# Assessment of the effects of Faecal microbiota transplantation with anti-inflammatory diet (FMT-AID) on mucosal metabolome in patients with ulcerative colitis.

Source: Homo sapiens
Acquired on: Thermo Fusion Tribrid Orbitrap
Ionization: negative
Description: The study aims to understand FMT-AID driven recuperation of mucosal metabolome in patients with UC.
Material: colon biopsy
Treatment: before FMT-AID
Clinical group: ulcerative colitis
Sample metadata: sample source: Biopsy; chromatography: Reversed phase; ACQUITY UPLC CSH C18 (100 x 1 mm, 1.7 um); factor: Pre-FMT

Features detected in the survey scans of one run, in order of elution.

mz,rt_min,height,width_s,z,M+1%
243.051,4.18,1.7e4,11,-,-
255.045,4.18,1.6e4,11,-,-
316.061,4.18,1.4e4,7,-,-
344.040,4.18,1.4e4,50,-,-
162.934,4.18,1.2e4,34,-,-
440.889,4.18,7.8e3,12,-,-
232.915,4.18,7.7e3,14,-,-
296.100,4.21,3.4e4,7,-,-
332.166,4.21,1.2e4,14,-,-
159.939,4.24,8.4e4,265,-,-
211.047,4.24,7.8e4,14,-,-
197.032,4.24,5.7e4,18,-,-
244.032,4.24,3.2e4,9,-,-
280.962,4.24,2.8e4,11,-,-
249.024,4.24,2.8e4,9,-,-
188.056,4.24,1.4e4,25,-,-
399.150,4.24,1.1e4,7,-,-
387.189,4.24,1.1e4,34,-,-
142.925,4.24,1.1e4,228,-,-
365.183,4.24,1.1e4,14,-,-
472.970,4.24,9.8e3,14,-,-
100.004,4.24,8.5e3,144,-,-
328.045,4.24,7.0e3,13,-,-
270.146,4.27,2.6e4,20,-,-
404.982,4.27,2.5e4,18,-,-
433.123,4.27,2.3e4,9,-,-
376.982,4.27,1.9e4,18,-,-
389.069,4.27,1.7e4,235,-,-
358.977,4.27,1.6e4,18,-,-
313.998,4.27,1.6e4,16,-,-
355.199,4.27,1.5e4,16,-,-
410.047,4.27,1.4e4,256,-,-
216.051,4.27,9.9e3,20,-,-
261.055,4.30,6.0e4,9,-,-
279.099,4.30,3.9e4,9,-,-
205.035,4.30,3.7e4,73,-,-
89.026,4.30,2.3e4,45,-,-
422.987,4.30,2.1e4,18,-,-
158.941,4.30,1.9e4,263,-,-
128.959,4.30,1.6e4,473,-,-
